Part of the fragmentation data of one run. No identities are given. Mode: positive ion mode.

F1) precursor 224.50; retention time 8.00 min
peak(91.0541, 204) peak(111.1154, 278) peak(129.0690, 222) peak(134.0590, 297) peak(149.0227, 937) peak(159.0627, 408) peak(165.0543, 255) peak(176.1241, 177) peak(177.0551, 295) peak(188.0702, 168) peak(195.1217, 159) peak(203.0546, 212) peak(203.1445, 163) peak(205.0882, 159) peak(205.1579, 1000) peak(210.1018, 188) peak(212.1265, 155) peak(216.1620, 231) peak(217.1071, 282) peak(217.1638, 158) peak(219.1755, 312) peak(220.1834, 521)

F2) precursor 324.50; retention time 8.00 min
peak(59.0602, 361) peak(89.0587, 277) peak(112.8940, 340) peak(114.8914, 277) peak(133.0880, 488) peak(183.1005, 279) peak(197.9307, 291) peak(217.0942, 267) peak(283.1689, 318) peak(289.1154, 792) peak(297.1565, 340) peak(298.6912, 313) peak(301.1353, 780) peak(302.1362, 374) peak(302.1961, 374) peak(303.1453, 388) peak(304.2437, 299) peak(311.1924, 457) peak(314.1299, 365) peak(315.1359, 458) peak(316.1559, 367) peak(317.1166, 1000)

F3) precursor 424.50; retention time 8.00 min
peak(89.0592, 317) peak(112.8941, 421) peak(133.0856, 676) peak(164.1059, 276) peak(177.1100, 393) peak(185.1207, 329) peak(207.0309, 377) peak(221.0889, 470) peak(281.0426, 349) peak(295.1050, 462) peak(341.0142, 322) peak(385.1442, 275) peak(405.7648, 325) peak(406.2592, 325) peak(407.1704, 475) peak(409.1834, 802) peak(410.2334, 299) peak(415.1426, 354) peak(415.2497, 1000) peak(416.2613, 547) peak(418.7513, 329) peak(419.2701, 329)

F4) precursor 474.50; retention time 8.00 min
peak(89.0580, 121) peak(133.0850, 304) peak(177.1115, 161) peak(221.1372, 48) peak(341.0178, 94) peak(415.2520, 41) peak(429.0879, 98) peak(430.0886, 41) peak(445.1209, 105) peak(445.2732, 42) peak(446.1153, 64) peak(453.2060, 48) peak(454.2854, 95) peak(454.7869, 56) peak(455.2507, 69) peak(459.2789, 1000) peak(460.2847, 317) peak(461.2903, 100)

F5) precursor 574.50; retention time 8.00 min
peak(89.0599, 57) peak(133.0862, 132) peak(155.0701, 67) peak(177.1135, 58) peak(261.1357, 45) peak(305.1609, 61) peak(499.2763, 41) peak(543.3026, 1000) peak(544.3051, 353) peak(545.3118, 84) peak(560.3278, 827) peak(561.3347, 386) peak(562.3337, 148) peak(565.2846, 676) peak(566.2882, 202) peak(567.2892, 58)

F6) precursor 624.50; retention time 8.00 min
peak(355.0720, 352) peak(574.2980, 321) peak(587.3277, 363) peak(588.3786, 540) peak(602.3503, 309) peak(603.7944, 1000) peak(604.3007, 760) peak(604.3526, 580) peak(604.7981, 340) peak(605.3483, 659) peak(606.3387, 254) peak(608.3447, 236) peak(610.1847, 655) peak(610.3576, 990) peak(611.1837, 454) peak(611.3594, 470) peak(613.2121, 243) peak(614.7903, 346) peak(615.2854, 503) peak(616.3438, 249) peak(620.3622, 272) peak(622.7641, 238)

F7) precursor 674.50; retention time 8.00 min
peak(429.0897, 439) peak(641.8938, 850) peak(642.4019, 855) peak(642.9042, 585) peak(645.3411, 603) peak(649.8948, 1000) peak(650.3931, 885) peak(650.8835, 663) peak(651.2824, 467) peak(652.3738, 458) peak(652.8757, 442) peak(653.3873, 410) peak(656.3736, 394) peak(660.8765, 743) peak(661.3862, 718) peak(664.3829, 812) peak(664.8933, 438) peak(665.3910, 513) peak(666.3839, 480) peak(671.3983, 381) peak(672.3780, 473) peak(672.8739, 565)

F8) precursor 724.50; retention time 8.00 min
peak(389.1278, 184) peak(445.2534, 416) peak(561.1778, 149) peak(574.2966, 440) peak(575.2947, 171) peak(632.3071, 135) peak(645.3380, 1000) peak(646.3333, 309) peak(697.4257, 298) peak(697.9319, 173) peak(698.4307, 131) peak(700.4409, 139) peak(704.4188, 192) peak(705.4233, 347) peak(705.9323, 175) peak(707.4071, 160) peak(708.2499, 154) peak(710.4109, 212) peak(711.4273, 176) peak(716.4100, 164) peak(721.4254, 318) peak(722.4147, 192)

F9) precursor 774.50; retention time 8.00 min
peak(645.3248, 164) peak(750.3907, 227) peak(751.3892, 293) peak(752.3134, 1000) peak(752.4584, 182) peak(752.8114, 894) peak(752.9650, 173) peak(753.3168, 545) peak(753.4684, 226) peak(753.8165, 200) peak(754.4402, 187) peak(755.3175, 268) peak(758.4105, 215) peak(763.2982, 336) peak(763.8030, 254) peak(765.3372, 142) peak(768.8544, 433) peak(769.3559, 376) peak(771.2900, 165) peak(771.3700, 320) peak(771.7855, 147) peak(772.3599, 191)

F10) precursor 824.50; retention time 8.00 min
peak(574.2910, 64) peak(645.3346, 106) peak(758.4214, 68) peak(803.3053, 64) peak(805.4677, 63) peak(806.4617, 61) peak(808.4979, 155) peak(808.8380, 1000) peak(808.9993, 67) peak(809.3403, 855) peak(809.5160, 77) peak(809.8409, 438) peak(810.3389, 214) peak(810.5023, 111) peak(811.4985, 59) peak(815.4908, 68) peak(816.4868, 130) peak(818.4778, 173) peak(819.4917, 97) peak(819.8292, 167) peak(820.3297, 157) peak(820.8253, 77)

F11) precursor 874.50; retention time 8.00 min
peak(809.3242, 480) peak(838.5114, 509) peak(851.5060, 480) peak(852.5164, 682) peak(854.4801, 667) peak(855.5153, 497) peak(859.4656, 749) peak(859.9931, 654) peak(860.4916, 982) peak(861.0150, 546) peak(861.1953, 499) peak(861.9626, 530) peak(862.4955, 578) peak(863.4293, 501) peak(863.5141, 781) peak(864.0463, 483) peak(864.4741, 1000) peak(864.5322, 641) peak(865.0352, 531) peak(871.5048, 771) peak(872.0414, 549) peak(872.5040, 485)

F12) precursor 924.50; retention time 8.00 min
peak(901.9890, 494) peak(902.5106, 993) peak(902.9945, 673) peak(903.4754, 830) peak(906.2252, 573) peak(908.2210, 653) peak(908.5330, 773) peak(909.4861, 514) peak(909.9924, 437) peak(910.5050, 594) peak(914.1920, 638) peak(914.5212, 515) peak(915.5453, 519) peak(917.5576, 499) peak(918.4940, 715) peak(919.5360, 439) peak(919.5717, 642) peak(920.8245, 437) peak(921.4942, 1000) peak(921.9891, 461) peak(922.4838, 675) peak(922.5370, 663)

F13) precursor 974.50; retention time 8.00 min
peak(950.5706, 216) peak(951.4037, 1000) peak(952.0118, 155) peak(952.4258, 629) peak(953.5122, 184) peak(954.5266, 310) peak(956.5270, 201) peak(957.3863, 202) peak(958.5314, 254) peak(959.5538, 969) peak(960.5651, 323) peak(961.1767, 171) peak(961.5084, 309) peak(962.7682, 193) peak(965.6177, 171) peak(967.8618, 156) peak(968.1389, 187) peak(969.5041, 147) peak(970.5200, 256) peak(971.0826, 203) peak(971.5524, 605) peak(972.5651, 387)

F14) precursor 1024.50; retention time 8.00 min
peak(1001.5760, 159) peak(1002.5431, 194) peak(1003.5439, 194) peak(1004.5012, 107) peak(1005.5457, 149) peak(1006.5539, 98) peak(1007.5485, 164) peak(1007.9481, 102) peak(1010.5652, 97) peak(1011.5740, 122) peak(1012.5432, 123) peak(1014.5578, 113) peak(1015.5431, 108) peak(1016.6229, 149) peak(1017.5366, 133) peak(1018.6041, 144) peak(1019.5390, 88) peak(1019.6349, 144) peak(1020.5160, 1000) peak(1020.8549, 93) peak(1021.5104, 526) peak(1022.5084, 263)

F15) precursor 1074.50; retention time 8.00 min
peak(1051.0695, 231) peak(1051.5731, 231) peak(1052.6222, 219) peak(1053.5616, 231) peak(1054.1937, 175) peak(1054.5833, 377) peak(1055.5668, 218) peak(1056.5592, 204) peak(1056.6201, 511) peak(1057.6124, 612) peak(1058.4550, 438) peak(1058.6091, 393) peak(1059.6072, 219) peak(1060.1313, 261) peak(1060.6019, 176) peak(1060.6779, 205) peak(1065.1031, 220) peak(1070.6265, 1000) peak(1071.6321, 922) peak(1072.0878, 175) peak(1072.5734, 338) peak(1072.6560, 263)

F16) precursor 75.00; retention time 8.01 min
peak(51.0195, 65) peak(52.9987, 84) peak(53.0369, 108) peak(59.0501, 1000) peak(60.0405, 109) peak(61.0252, 84) peak(69.0444, 151) peak(70.0382, 41) peak(70.0613, 152) peak(72.0462, 56)

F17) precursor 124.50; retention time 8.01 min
peak(55.0537, 58) peak(58.0657, 652) peak(59.0501, 126) peak(59.0716, 259) peak(60.0477, 51) peak(65.0401, 127) peak(70.0660, 104) peak(72.0818, 127) peak(73.0643, 119) peak(77.0390, 80) peak(78.0420, 47) peak(79.0554, 60) peak(91.0547, 180) peak(93.0430, 94) peak(106.0679, 50) peak(108.0799, 84) peak(114.0646, 58) peak(116.0631, 55) peak(117.0688, 47) peak(118.0870, 1000) peak(119.0890, 89) peak(121.0318, 71)

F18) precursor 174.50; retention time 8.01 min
peak(55.0554, 220) peak(77.0388, 278) peak(86.0974, 219) peak(91.0538, 231) peak(115.0565, 317) peak(129.0758, 251) peak(135.0439, 486) peak(135.0990, 478) peak(149.0258, 1000) peak(149.1105, 221) peak(152.1063, 299) peak(153.0893, 232) peak(156.0779, 244) peak(160.1051, 304) peak(161.0948, 221) peak(162.1168, 937) peak(163.0375, 344) peak(163.0737, 231) peak(163.1233, 258) peak(165.0645, 215) peak(169.1369, 409) peak(170.1076, 403)

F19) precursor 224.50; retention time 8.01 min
peak(69.0688, 199) peak(77.0371, 250) peak(79.0535, 259) peak(91.0538, 411) peak(93.0704, 443) peak(100.0755, 193) peak(118.0655, 227) peak(121.0288, 207) peak(121.0632, 197) peak(129.0696, 319) peak(133.0988, 256) peak(134.0613, 287) peak(145.1003, 185) peak(149.0235, 944) peak(159.0662, 329) peak(165.0575, 494) peak(177.0559, 222) peak(205.1592, 1000) peak(206.1600, 196) peak(214.0941, 193) peak(220.1818, 405) peak(222.1166, 210)

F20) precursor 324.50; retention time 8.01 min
peak(59.0600, 785) peak(89.0591, 543) peak(112.8945, 579) peak(117.0690, 426) peak(133.0868, 683) peak(136.0482, 479) peak(145.0809, 595) peak(151.0920, 587) peak(161.1289, 456) peak(173.0831, 624) peak(189.1001, 565) peak(197.9335, 533) peak(199.1712, 626) peak(259.1665, 421) peak(289.1161, 644) peak(301.1294, 1000) peak(305.1664, 516) peak(311.2202, 956) peak(313.2600, 693) peak(315.1385, 755) peak(317.1277, 582) peak(321.1363, 618)

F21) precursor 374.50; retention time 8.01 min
peak(73.0455, 157) peak(89.0596, 174) peak(112.8961, 192) peak(133.0863, 176) peak(149.0233, 519) peak(243.1042, 136) peak(266.9994, 465) peak(279.1559, 142) peak(281.0475, 138) peak(323.9044, 142) peak(341.2233, 183) peak(350.2275, 169) peak(355.0722, 1000) peak(355.2220, 214) peak(356.0699, 336) peak(357.0720, 204) peak(365.1612, 141) peak(367.1852, 151) peak(371.1027, 524) peak(371.2287, 217) peak(372.1006, 159) peak(372.2203, 147)

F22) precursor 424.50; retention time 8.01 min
peak(112.8961, 204) peak(133.0848, 321) peak(149.0249, 228) peak(185.1192, 304) peak(207.0304, 215) peak(221.0820, 215) peak(282.0567, 188) peak(295.0983, 530) peak(327.2029, 202) peak(349.1312, 277) peak(367.1957, 245) peak(385.1552, 219) peak(403.0943, 256) peak(404.7569, 246) peak(405.7610, 257) peak(406.2578, 268) peak(409.1795, 896) peak(410.7583, 236) peak(411.2290, 368) peak(415.2556, 1000) peak(416.2531, 697) peak(419.2499, 415)

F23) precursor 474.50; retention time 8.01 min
peak(89.0585, 189) peak(133.0849, 316) peak(147.0645, 43) peak(177.1121, 173) peak(221.1363, 48) peak(341.0157, 136) peak(343.0201, 47) peak(415.2516, 43) peak(429.0863, 118) peak(445.1226, 107) peak(445.2704, 41) peak(446.1257, 62) peak(453.2098, 88) peak(454.2857, 76) peak(455.2477, 49) peak(459.2805, 1000) peak(460.2838, 332) peak(461.2868, 89)

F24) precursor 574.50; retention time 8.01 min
peak(89.0601, 55) peak(133.0865, 115) peak(155.0711, 46) peak(177.1122, 46) peak(261.1349, 54) peak(305.1603, 44) peak(349.1853, 44) peak(543.3033, 1000) peak(544.3065, 340) peak(545.3105, 94) peak(560.3282, 805) peak(561.3362, 398) peak(562.3375, 125) peak(565.2878, 532) peak(566.2878, 145) peak(567.2906, 48)

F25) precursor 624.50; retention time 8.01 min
peak(355.0653, 449) peak(445.2518, 284) peak(574.2925, 439) peak(587.3212, 335) peak(588.3752, 324) peak(603.7874, 1000) peak(604.2975, 970) peak(604.3542, 504) peak(604.7899, 458) peak(605.3430, 832) peak(605.8412, 277) peak(606.3477, 277) peak(609.3122, 338) peak(610.1793, 639) peak(610.3537, 930) peak(611.1830, 435) peak(611.3583, 330) peak(612.1870, 292) peak(614.7807, 432) peak(615.2814, 489) peak(616.3340, 436) peak(620.3779, 273)

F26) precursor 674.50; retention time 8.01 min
peak(641.8868, 807) peak(642.3989, 749) peak(642.8885, 375) peak(645.3403, 410) peak(649.8891, 449) peak(650.3958, 820) peak(650.8973, 504) peak(651.2992, 1000) peak(652.3023, 609) peak(652.8756, 396) peak(653.3886, 604) peak(656.4028, 366) peak(656.8998, 378) peak(660.8804, 561) peak(661.3696, 506) peak(663.3796, 410) peak(664.3837, 486) peak(666.3777, 437) peak(668.3818, 357) peak(669.3730, 400) peak(671.8742, 494) peak(672.8807, 395)

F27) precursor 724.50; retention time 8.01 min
peak(445.2503, 553) peak(561.1750, 170) peak(574.2888, 413) peak(645.3300, 1000) peak(646.3320, 417) peak(697.4307, 354) peak(697.9302, 293) peak(698.4387, 170) peak(699.4440, 255) peak(700.4457, 209) peak(701.4435, 170) peak(705.4249, 543) peak(705.9330, 280) peak(706.4225, 235) peak(708.2567, 229) peak(708.4211, 164) peak(710.4094, 328) peak(711.4238, 231) peak(712.4343, 169) peak(716.4118, 285) peak(721.4202, 580) peak(722.4141, 311)

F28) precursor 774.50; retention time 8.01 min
peak(645.3367, 169) peak(750.3888, 184) peak(751.4017, 272) peak(752.3184, 1000) peak(752.4641, 211) peak(752.8169, 804) peak(752.9731, 234) peak(753.3167, 560) peak(753.4691, 219) peak(753.8240, 171) peak(754.4467, 203) peak(755.3150, 169) peak(758.4307, 167) peak(760.4569, 158) peak(760.9654, 179) peak(763.3051, 282) peak(763.8045, 180) peak(768.8597, 426) peak(769.3563, 440) peak(769.8619, 203) peak(771.3717, 234) peak(771.8015, 153)

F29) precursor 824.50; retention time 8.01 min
peak(574.3010, 116) peak(645.3345, 156) peak(758.4232, 97) peak(759.8563, 73) peak(760.3535, 75) peak(804.4793, 65) peak(807.4919, 68) peak(808.4913, 125) peak(808.8389, 1000) peak(809.3406, 992) peak(809.5172, 86) peak(809.8384, 477) peak(810.3406, 160) peak(810.5132, 91) peak(811.5127, 69) peak(816.4971, 81) peak(818.4794, 170) peak(819.4889, 74) peak(819.8294, 216) peak(820.3222, 165) peak(820.8348, 64) peak(822.4943, 66)

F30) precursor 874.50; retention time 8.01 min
peak(851.7984, 329) peak(852.5219, 305) peak(857.7909, 298) peak(858.2778, 273) peak(859.5078, 355) peak(860.0022, 454) peak(860.4919, 1000) peak(861.0206, 340) peak(861.9767, 299) peak(862.5134, 519) peak(863.0309, 292) peak(864.0359, 276) peak(864.4708, 804) peak(865.4776, 535) peak(866.4593, 300) peak(866.5084, 293) peak(867.5031, 348) peak(868.4868, 292) peak(869.4858, 292) peak(871.5462, 310) peak(872.0433, 360) peak(872.5184, 359)

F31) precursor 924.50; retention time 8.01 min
peak(901.0059, 315) peak(902.0262, 386) peak(902.5238, 366) peak(903.5077, 317) peak(906.5418, 444) peak(907.0549, 279) peak(907.5595, 1000) peak(908.5526, 694) peak(908.9814, 277) peak(910.4750, 278) peak(911.0136, 288) peak(914.1845, 517) peak(914.5259, 319) peak(915.0305, 368) peak(915.2045, 328) peak(915.5369, 617) peak(916.0330, 279) peak(916.5341, 290) peak(919.5558, 469) peak(920.5594, 381) peak(921.5562, 650) peak(922.5399, 298)

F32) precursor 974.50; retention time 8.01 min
peak(951.4169, 896) peak(952.4258, 585) peak(953.4135, 272) peak(953.5123, 360) peak(953.9949, 233) peak(954.3922, 209) peak(954.5463, 392) peak(956.5504, 256) peak(957.5419, 264) peak(958.0334, 216) peak(959.5594, 1000) peak(960.5436, 378) peak(961.5460, 272) peak(962.5385, 314) peak(963.5668, 257) peak(964.5516, 225) peak(967.5110, 226) peak(969.5374, 250) peak(970.5449, 218) peak(971.5602, 768) peak(972.0521, 259) peak(972.5689, 355)

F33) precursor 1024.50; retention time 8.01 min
peak(981.6331, 94) peak(1001.5721, 232) peak(1002.5573, 254) peak(1003.5641, 255) peak(1004.5482, 164) peak(1004.6149, 95) peak(1005.1293, 111) peak(1005.4662, 138) peak(1005.5723, 207) peak(1006.5352, 138) peak(1007.5311, 127) peak(1012.5927, 96) peak(1012.8660, 106) peak(1013.5736, 95) peak(1014.5735, 165) peak(1017.5609, 207) peak(1018.0955, 116) peak(1018.6251, 112) peak(1019.5549, 85) peak(1020.5056, 1000) peak(1021.5119, 623) peak(1022.5329, 353)

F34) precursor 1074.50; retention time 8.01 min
peak(1016.5836, 176) peak(1050.5336, 239) peak(1052.3469, 160) peak(1054.5903, 321) peak(1055.5702, 141) peak(1055.6368, 271) peak(1056.6202, 604) peak(1057.3994, 140) peak(1057.5774, 221) peak(1058.5887, 544) peak(1059.4489, 140) peak(1060.6460, 293) peak(1061.6428, 211) peak(1062.0999, 180) peak(1062.5050, 151) peak(1065.2318, 240) peak(1067.5659, 160) peak(1068.4993, 212) peak(1070.6213, 1000) peak(1071.5372, 152) peak(1071.6438, 375) peak(1072.6243, 274)

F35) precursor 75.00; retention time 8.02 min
peak(53.0007, 149) peak(55.0516, 57) peak(59.0493, 1000) peak(60.0479, 98) peak(60.0797, 75) peak(61.0298, 183) peak(69.0427, 254) peak(72.0791, 43)

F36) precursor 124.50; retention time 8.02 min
peak(58.0651, 632) peak(59.0497, 247) peak(59.0726, 178) peak(65.0386, 122) peak(69.0703, 75) peak(70.0658, 82) peak(72.0801, 101) peak(73.0642, 113) peak(77.0399, 84) peak(80.0493, 66) peak(81.0656, 71) peak(91.0554, 106) peak(93.0597, 59) peak(109.0120, 55) peak(114.0660, 62) peak(115.0546, 94) peak(117.0609, 70) peak(118.0862, 1000) peak(119.0901, 74) peak(120.0796, 82) peak(121.0276, 102) peak(122.0976, 53)

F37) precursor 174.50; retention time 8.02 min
peak(69.0681, 204) peak(70.0652, 188) peak(73.0645, 191) peak(79.0528, 175) peak(84.9572, 196) peak(91.0528, 177) peak(107.0483, 260) peak(115.0534, 164) peak(117.0677, 194) peak(118.0828, 243) peak(121.0763, 185) peak(133.0627, 276) peak(135.0412, 349) peak(142.0723, 174) peak(149.0209, 638) peak(157.0940, 198) peak(161.1026, 222) peak(162.1138, 1000) peak(163.0370, 195) peak(164.1374, 167) peak(170.1048, 319) peak(171.1081, 270)

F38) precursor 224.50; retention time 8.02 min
peak(77.0401, 207) peak(91.0551, 291) peak(93.0698, 300) peak(121.0267, 188) peak(134.0609, 219) peak(135.1154, 177) peak(145.1031, 239) peak(149.0244, 1000) peak(159.0660, 460) peak(165.0576, 391) peak(173.0845, 322) peak(177.0572, 215) peak(177.1280, 215) peak(179.0743, 197) peak(205.1605, 972) peak(211.1379, 201) peak(214.0931, 215) peak(216.1636, 250) peak(217.1059, 319) peak(217.1607, 176) peak(220.1837, 458) peak(222.1193, 344)

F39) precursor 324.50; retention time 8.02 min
peak(89.0582, 439) peak(111.1164, 555) peak(112.8945, 507) peak(133.0816, 536) peak(149.0230, 388) peak(153.0918, 455) peak(197.9339, 705) peak(217.1001, 665) peak(251.0481, 425) peak(275.1939, 443) peak(285.1015, 496) peak(287.1425, 436) peak(289.1149, 729) peak(295.2149, 400) peak(301.1409, 1000) peak(303.1158, 507) peak(307.1994, 426) peak(309.0654, 427) peak(309.2006, 385) peak(311.2091, 518) peak(317.1152, 479) peak(321.1313, 392)

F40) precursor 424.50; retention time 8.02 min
peak(86.0591, 189) peak(89.0587, 155) peak(112.8960, 191) peak(133.0858, 332) peak(147.0687, 171) peak(149.0221, 234) peak(159.0767, 158) peak(185.1230, 160) peak(195.1181, 175) peak(207.0321, 264) peak(209.1238, 159) peak(221.0847, 285) peak(291.1471, 181) peak(295.1021, 243) peak(396.7502, 258) peak(404.7559, 166) peak(405.7509, 221) peak(407.1527, 167) peak(409.1865, 476) peak(411.2120, 239) peak(413.2523, 288) peak(415.2544, 1000)

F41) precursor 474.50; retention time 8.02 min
peak(86.0598, 48) peak(89.0601, 232) peak(133.0873, 379) peak(147.0655, 62) peak(177.1123, 174) peak(221.0847, 48) peak(221.1384, 74) peak(265.1658, 65) peak(341.0178, 161) peak(342.0229, 48) peak(369.1273, 46) peak(429.0836, 67) peak(445.1208, 121) peak(445.2797, 51) peak(446.1231, 57) peak(453.2166, 70) peak(454.2902, 74) peak(455.2574, 79) peak(459.2842, 1000) peak(460.1805, 46) peak(460.2889, 297) peak(461.2926, 59)

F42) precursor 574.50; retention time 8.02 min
peak(89.0598, 57) peak(133.0862, 118) peak(155.0709, 62) peak(177.1134, 61) peak(305.1621, 56) peak(499.2810, 42) peak(543.3005, 1000) peak(544.3057, 327) peak(545.3063, 75) peak(560.3252, 876) peak(561.3312, 398) peak(562.3325, 120) peak(565.2849, 432) peak(566.2896, 127) peak(567.2806, 51)

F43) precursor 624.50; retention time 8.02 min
peak(355.0705, 312) peak(574.2943, 224) peak(576.2637, 202) peak(586.3604, 216) peak(587.3319, 229) peak(588.3711, 275) peak(602.3472, 229) peak(603.7947, 653) peak(604.3395, 1000) peak(605.3438, 562) peak(606.3366, 189) peak(610.1882, 459) peak(610.3544, 767) peak(611.1889, 422) peak(611.3619, 314) peak(612.1843, 264) peak(612.3593, 177) peak(613.3621, 195) peak(614.7872, 263) peak(615.2875, 365) peak(616.3356, 214) peak(620.3663, 236)

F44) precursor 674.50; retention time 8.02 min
peak(376.1855, 242) peak(641.8966, 441) peak(642.3952, 385) peak(642.8948, 217) peak(649.8886, 333) peak(650.3932, 548) peak(650.8877, 306) peak(651.2947, 1000) peak(652.3029, 307) peak(653.3831, 315) peak(655.4040, 275) peak(656.3934, 253) peak(660.8734, 298) peak(661.3792, 340) peak(661.8798, 254) peak(663.3878, 243) peak(664.3749, 269) peak(665.3958, 217) peak(668.8761, 233) peak(671.8772, 248) peak(672.3729, 304) peak(672.8845, 241)

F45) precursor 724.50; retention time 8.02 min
peak(445.2527, 436) peak(561.1765, 200) peak(574.2976, 434) peak(575.2886, 203) peak(645.3345, 1000) peak(646.3372, 296) peak(696.4229, 134) peak(697.4282, 256) peak(697.9286, 161) peak(699.4393, 199) peak(700.4472, 215) peak(705.4229, 385) peak(705.9278, 216) peak(706.4179, 164) peak(707.3898, 156) peak(708.2518, 142) peak(708.4188, 155) peak(710.4214, 152) peak(715.3853, 152) peak(716.4095, 154) peak(721.4220, 421) peak(722.4261, 138)

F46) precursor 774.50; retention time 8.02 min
peak(645.3401, 248) peak(750.3965, 201) peak(751.3998, 189) peak(752.3145, 1000) peak(752.4652, 186) peak(752.8154, 777) peak(752.9686, 324) peak(753.3208, 449) peak(753.4632, 415) peak(753.8210, 164) peak(753.9729, 146) peak(754.4377, 263) peak(755.3174, 179) peak(760.9641, 151) peak(761.4710, 207) peak(763.3019, 321) peak(763.8032, 266) peak(765.3527, 152) peak(768.8571, 413) peak(769.3624, 405) peak(771.3630, 165) peak(772.4354, 164)

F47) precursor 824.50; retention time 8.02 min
peak(574.3012, 64) peak(645.3311, 130) peak(759.8546, 75) peak(804.4763, 109) peak(807.4897, 76) peak(808.4963, 157) peak(808.8392, 1000) peak(809.0042, 80) peak(809.3411, 945) peak(809.5117, 72) peak(809.8391, 433) peak(810.3471, 160) peak(810.5031, 145) peak(810.8464, 85) peak(816.5007, 104) peak(816.9968, 83) peak(818.4742, 148) peak(819.4958, 66) peak(819.8281, 154) peak(820.3340, 136) peak(820.8281, 81) peak(822.4662, 61)

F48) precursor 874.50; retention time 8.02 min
peak(850.9792, 424) peak(854.4688, 567) peak(858.4741, 417) peak(859.3237, 464) peak(860.0106, 643) peak(860.4943, 762) peak(860.7797, 453) peak(861.0084, 369) peak(861.2906, 380) peak(861.4904, 440) peak(862.5195, 406) peak(863.0218, 382) peak(863.5306, 453) peak(864.0366, 1000) peak(864.5081, 872) peak(866.0210, 382) peak(866.5000, 609) peak(867.5389, 442) peak(871.0106, 443) peak(871.5220, 491) peak(872.0275, 479) peak(872.5244, 479)

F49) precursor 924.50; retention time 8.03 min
peak(895.0059, 481) peak(901.0278, 406) peak(902.5066, 671) peak(903.0074, 365) peak(903.5215, 569) peak(905.5474, 351) peak(906.2291, 396) peak(906.4545, 437) peak(906.5427, 409) peak(907.5613, 690) peak(908.5640, 952) peak(909.4842, 528) peak(910.1949, 407) peak(913.0180, 425) peak(914.1934, 663) peak(914.5285, 1000) peak(915.5422, 471) peak(916.0417, 501) peak(917.0488, 487) peak(920.5875, 413) peak(921.5065, 532) peak(921.5786, 385)

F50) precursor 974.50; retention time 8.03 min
peak(919.5786, 491) peak(920.5687, 254) peak(927.0740, 274) peak(949.5826, 285) peak(950.5757, 453) peak(951.4117, 1000) peak(952.1884, 239) peak(953.5407, 352) peak(954.5237, 557) peak(955.5512, 351) peak(958.0532, 296) peak(959.5563, 800) peak(960.5605, 448) peak(961.4998, 261) peak(963.9919, 308) peak(967.5799, 271) peak(968.1700, 243) peak(968.3475, 345) peak(970.5691, 289) peak(971.0684, 346) peak(971.5645, 505) peak(972.5474, 375)

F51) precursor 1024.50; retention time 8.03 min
peak(1000.9031, 155) peak(1001.5829, 259) peak(1002.5698, 260) peak(1003.5632, 416) peak(1004.1276, 104) peak(1004.3284, 121) peak(1004.5947, 286) peak(1005.6057, 252) peak(1006.5603, 311) peak(1007.5118, 138) peak(1009.4100, 140) peak(1009.5416, 138) peak(1012.5882, 225) peak(1013.1913, 121) peak(1013.5870, 156) peak(1014.6168, 192) peak(1015.8972, 122) peak(1017.8357, 156) peak(1019.7072, 104) peak(1020.5181, 1000) peak(1021.5314, 465) peak(1022.5177, 184)

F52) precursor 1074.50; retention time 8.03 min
peak(1051.0941, 282) peak(1051.5225, 189) peak(1052.1271, 212) peak(1052.6951, 177) peak(1054.0977, 164) peak(1054.6549, 412) peak(1055.6221, 482) peak(1056.5778, 473) peak(1056.6432, 354) peak(1057.5754, 462) peak(1058.6163, 401) peak(1060.6328, 212) peak(1061.6300, 295) peak(1062.5162, 188) peak(1064.9922, 165) peak(1065.5269, 141) peak(1068.6101, 250) peak(1069.5386, 212) peak(1070.6267, 1000) peak(1071.0797, 189) peak(1071.6345, 676) peak(1072.6321, 143)

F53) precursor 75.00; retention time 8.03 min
peak(53.0014, 95) peak(53.0374, 58) peak(58.0648, 58) peak(59.0486, 1000) peak(60.0541, 85) peak(61.0334, 137) peak(69.0434, 171) peak(70.0625, 46) peak(72.0772, 47)

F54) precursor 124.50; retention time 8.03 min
peak(56.0491, 63) peak(58.0295, 45) peak(58.0636, 636) peak(59.0485, 248) peak(59.0715, 169) peak(65.0376, 125) peak(70.0641, 83) peak(72.0802, 77) peak(73.0635, 173) peak(77.0391, 95) peak(79.0535, 86) peak(83.0552, 58) peak(84.9599, 47) peak(91.0528, 124) peak(108.0750, 56) peak(114.0904, 87) peak(115.0558, 110) peak(118.0862, 1000) peak(119.0922, 47) peak(121.0267, 177) peak(121.0843, 79) peak(122.0946, 53)

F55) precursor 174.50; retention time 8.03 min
peak(55.0537, 223) peak(84.9603, 206) peak(91.0523, 417) peak(93.0621, 261) peak(107.0484, 208) peak(107.0845, 264) peak(111.0768, 210) peak(117.0689, 367) peak(120.0764, 245) peak(121.0298, 272) peak(133.0596, 249) peak(135.0418, 838) peak(149.0216, 772) peak(151.1090, 265) peak(153.0888, 324) peak(157.0892, 377) peak(162.1104, 1000) peak(163.0365, 415) peak(163.1195, 333) peak(170.1102, 373) peak(171.1133, 373) peak(172.1057, 322)

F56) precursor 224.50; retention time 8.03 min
peak(77.0382, 341) peak(91.0543, 509) peak(93.0700, 524) peak(100.0747, 219) peak(111.1177, 183) peak(119.0847, 216) peak(121.0276, 229) peak(121.0667, 252) peak(129.0686, 271) peak(134.0622, 259) peak(144.0847, 189) peak(145.1000, 355) peak(149.0228, 1000) peak(159.0655, 307) peak(160.0808, 263) peak(165.0538, 470) peak(177.1259, 223) peak(205.1576, 821) peak(207.1742, 219) peak(214.0889, 200) peak(219.1747, 188) peak(220.1799, 316)

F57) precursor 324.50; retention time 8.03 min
peak(59.0596, 333) peak(89.0570, 467) peak(112.8924, 628) peak(133.0830, 454) peak(136.0549, 333) peak(165.0769, 326) peak(177.1156, 340) peak(197.9290, 500) peak(256.1833, 281) peak(283.1785, 514) peak(287.1222, 434) peak(297.1608, 490) peak(301.1407, 958) peak(302.1919, 411) peak(303.1167, 340) peak(303.1795, 428) peak(304.2069, 292) peak(305.1622, 360) peak(307.1758, 379) peak(311.2049, 520) peak(315.1437, 281) peak(317.1253, 1000)

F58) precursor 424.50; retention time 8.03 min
peak(89.0593, 343) peak(133.0854, 779) peak(147.0632, 301) peak(149.0201, 393) peak(177.1123, 329) peak(185.1152, 329) peak(195.1169, 375) peak(207.0315, 454) peak(221.0821, 635) peak(287.1642, 307) peak(295.1044, 392) peak(341.0222, 409) peak(381.1513, 327) peak(401.2242, 375) peak(405.7546, 364) peak(406.2586, 324) peak(409.1826, 772) peak(411.2237, 531) peak(413.2522, 300) peak(415.2533, 1000) peak(416.2528, 588) peak(419.2301, 354)

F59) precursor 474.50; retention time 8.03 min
peak(89.0599, 156) peak(133.0866, 358) peak(147.0667, 40) peak(177.1130, 175) peak(221.1397, 67) peak(341.0176, 170) peak(342.0217, 56) peak(415.2580, 57) peak(429.0915, 81) peak(445.1208, 119) peak(445.2752, 47) peak(446.1271, 63) peak(447.1165, 53) peak(453.2142, 81) peak(454.2886, 99) peak(454.7904, 52) peak(455.2548, 49) peak(459.2827, 1000) peak(460.2870, 336) peak(461.2906, 106) peak(462.2866, 45)

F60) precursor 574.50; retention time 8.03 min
peak(89.0589, 45) peak(133.0856, 110) peak(155.0706, 48) peak(177.1119, 51) peak(305.1592, 42) peak(499.2721, 41) peak(543.3008, 1000) peak(544.3032, 334) peak(545.3022, 98) peak(560.3245, 795) peak(561.3317, 365) peak(562.3289, 109) peak(565.2836, 456) peak(566.2881, 143) peak(567.2985, 46)

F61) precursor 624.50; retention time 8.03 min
peak(355.0695, 429) peak(445.2525, 254) peak(574.2957, 300) peak(587.3261, 261) peak(602.3507, 250) peak(603.7928, 1000) peak(604.2957, 634) peak(604.3468, 646) peak(605.3439, 833) peak(608.3502, 281) peak(609.3042, 251) peak(610.1818, 909) peak(610.3533, 752) peak(611.1781, 617) peak(611.3561, 408) peak(612.1777, 383) peak(612.3589, 320) peak(614.7749, 271) peak(615.2849, 511) peak(616.3331, 310) peak(617.3513, 322) peak(621.3768, 299)

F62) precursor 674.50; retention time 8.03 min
peak(263.1033, 285) peak(376.1902, 330) peak(429.0974, 234) peak(447.2259, 250) peak(576.2689, 324) peak(641.8959, 484) peak(642.4007, 494) peak(645.3366, 261) peak(649.8939, 341) peak(650.4015, 384) peak(650.8953, 353) peak(651.3015, 1000) peak(652.2948, 385) peak(652.8900, 243) peak(653.3870, 349) peak(655.4075, 240) peak(659.3201, 326) peak(660.8781, 296) peak(661.3829, 304) peak(664.3829, 370) peak(666.3828, 321) peak(667.4042, 250)

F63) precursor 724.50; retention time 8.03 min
peak(389.1360, 200) peak(445.2549, 420) peak(574.2993, 503) peak(575.2900, 152) peak(645.3337, 1000) peak(646.3397, 283) peak(697.4304, 294) peak(697.9394, 282) peak(698.4246, 209) peak(699.4457, 176) peak(700.4545, 209) peak(705.4243, 401) peak(705.9283, 271) peak(706.4299, 211) peak(707.4138, 156) peak(708.2440, 156) peak(708.4213, 177) peak(709.4208, 152) peak(710.4188, 286) peak(716.4200, 166) peak(721.4168, 455) peak(722.4153, 306)

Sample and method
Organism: Homo sapiens
Instrument: TripleTOF 5600+
Method: SWATH positive mode
Clinical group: NASH with hepatocellular carcinoma
Material: serum
Title: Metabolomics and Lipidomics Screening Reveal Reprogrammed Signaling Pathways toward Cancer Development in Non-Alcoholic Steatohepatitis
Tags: NASH, HCC, Cancer, Metabolomics
